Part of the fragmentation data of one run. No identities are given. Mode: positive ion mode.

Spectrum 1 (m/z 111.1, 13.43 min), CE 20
82.1	71
83.1	82
111.1	100

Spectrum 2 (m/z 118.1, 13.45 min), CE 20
118.1	100

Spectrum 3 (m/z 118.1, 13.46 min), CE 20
118.1	100

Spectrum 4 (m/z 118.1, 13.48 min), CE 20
118.1	100

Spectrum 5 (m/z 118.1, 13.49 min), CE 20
118.1	100

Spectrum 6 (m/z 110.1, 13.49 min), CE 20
82.1	100

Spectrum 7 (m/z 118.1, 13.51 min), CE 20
118.1	100

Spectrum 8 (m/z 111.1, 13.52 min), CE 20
82.1	100
83.1	71

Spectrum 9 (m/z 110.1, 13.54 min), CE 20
83.1	100
110.1	81

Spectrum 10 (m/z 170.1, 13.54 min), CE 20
95.1	29
96.1	100
97.1	23
109.1	35
124.1	30
170.1	38

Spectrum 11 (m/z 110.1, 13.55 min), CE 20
82.1	100

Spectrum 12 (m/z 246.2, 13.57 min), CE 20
88.1	26
246.2	100

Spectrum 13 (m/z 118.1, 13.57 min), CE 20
118.1	100

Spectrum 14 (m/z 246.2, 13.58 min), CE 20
70.1	21
88.1	22
246.2	100

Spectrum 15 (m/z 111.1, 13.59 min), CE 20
82.1	100

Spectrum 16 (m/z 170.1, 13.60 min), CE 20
95.1	24
96.1	100
97.1	37
109.1	25
124.1	24
126.1	21
170.1	36

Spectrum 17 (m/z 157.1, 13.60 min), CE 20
82.1	7
83.1	20
93.0	10
95.1	5
99.0	4
110.1	100
111.1	3
111.1	4

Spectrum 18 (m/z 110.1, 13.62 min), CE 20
82.1	100
83.1	86

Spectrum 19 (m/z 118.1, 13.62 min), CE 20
118.1	100

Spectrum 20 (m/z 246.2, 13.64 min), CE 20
88.1	27
246.2	100

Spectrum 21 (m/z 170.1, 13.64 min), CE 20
96.1	100
109.1	49
124.1	31
170.1	56

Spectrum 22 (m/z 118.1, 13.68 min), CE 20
118.1	100

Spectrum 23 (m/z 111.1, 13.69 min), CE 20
82.1	99
83.1	100

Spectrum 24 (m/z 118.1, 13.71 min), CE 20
118.1	100

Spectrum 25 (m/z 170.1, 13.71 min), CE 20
95.1	25
96.1	100
109.1	27
124.1	36
126.1	31
170.1	56

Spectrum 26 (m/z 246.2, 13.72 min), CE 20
88.1	40
246.2	100

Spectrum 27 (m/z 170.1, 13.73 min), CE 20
95.1	49
96.1	100
109.1	29
124.1	43
170.1	74

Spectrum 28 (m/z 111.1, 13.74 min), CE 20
82.1	100
83.1	81

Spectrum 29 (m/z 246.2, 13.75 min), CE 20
246.2	100

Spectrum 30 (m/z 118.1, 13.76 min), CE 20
118.1	100

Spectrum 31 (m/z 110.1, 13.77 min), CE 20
82.1	95
83.1	100

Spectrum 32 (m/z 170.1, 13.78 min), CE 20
95.1	31
96.1	100
109.1	38
124.1	53
170.1	45

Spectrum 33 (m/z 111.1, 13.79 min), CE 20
82.1	100

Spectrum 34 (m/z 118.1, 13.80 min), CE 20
118.1	100

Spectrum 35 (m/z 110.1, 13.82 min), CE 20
82.1	100
83.1	66

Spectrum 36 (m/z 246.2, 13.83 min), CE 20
88.1	23
106.1	21
246.2	100

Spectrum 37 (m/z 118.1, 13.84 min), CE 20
118.1	100

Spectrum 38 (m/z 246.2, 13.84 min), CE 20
246.2	100

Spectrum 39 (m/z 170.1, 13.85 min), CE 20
96.1	100
109.1	35
124.1	55
170.1	49

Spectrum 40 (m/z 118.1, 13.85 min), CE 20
118.1	100

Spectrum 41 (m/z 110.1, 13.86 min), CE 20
82.1	100

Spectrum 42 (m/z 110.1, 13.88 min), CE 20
83.1	100

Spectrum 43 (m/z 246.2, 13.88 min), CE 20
70.1	16
88.1	23
246.2	100

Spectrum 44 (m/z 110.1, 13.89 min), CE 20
83.1	100

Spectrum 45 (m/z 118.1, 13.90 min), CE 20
118.1	100

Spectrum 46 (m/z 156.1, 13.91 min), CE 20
82.1	10
83.1	22
93.0	12
95.1	8
110.1	100
111.1	3
111.1	9
156.1	11

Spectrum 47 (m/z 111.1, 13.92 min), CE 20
110.1	100

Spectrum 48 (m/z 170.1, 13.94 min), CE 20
96.1	100
124.1	53
170.1	70

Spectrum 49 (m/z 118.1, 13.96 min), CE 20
118.1	100

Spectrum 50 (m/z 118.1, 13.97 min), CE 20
118.1	100

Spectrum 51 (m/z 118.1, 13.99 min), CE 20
118.1	100

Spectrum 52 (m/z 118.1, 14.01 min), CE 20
118.1	100

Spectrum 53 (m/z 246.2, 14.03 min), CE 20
88.1	27
246.2	100

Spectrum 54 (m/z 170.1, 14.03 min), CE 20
95.1	39
96.1	100

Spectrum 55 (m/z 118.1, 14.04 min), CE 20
118.1	100

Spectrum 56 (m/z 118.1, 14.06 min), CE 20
118.1	100

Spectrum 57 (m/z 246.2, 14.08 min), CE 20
228.2	20
246.2	100

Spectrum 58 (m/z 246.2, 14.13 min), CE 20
228.2	27
246.2	100

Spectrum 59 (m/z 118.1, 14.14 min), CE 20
72.1	21
118.1	100

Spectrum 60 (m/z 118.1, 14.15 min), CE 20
118.1	100

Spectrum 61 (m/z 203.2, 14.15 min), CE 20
116.1	100

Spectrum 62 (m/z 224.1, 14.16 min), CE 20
206.1	100

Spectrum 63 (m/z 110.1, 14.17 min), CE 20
82.1	100

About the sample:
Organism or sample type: Homo sapiens
Instrument: Bruker Impact II QqTOF
Study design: Serum metabolomics of adults with NAFLD-related cirrhosis, grouped as compensated or decompensated at baseline. The study asks whether serum metabolic signatures support gut microbial signatures of hepatic decompensation.
Material: serum
Clinical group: decompensated NAFLD-related cirrhosis
Method: HILIC; SeQuant ZIC-pHILIC Column; Bruker Impact II QqTOF
Sample: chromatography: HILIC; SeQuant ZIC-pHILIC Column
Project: Cirrhosis-related metabolomics study
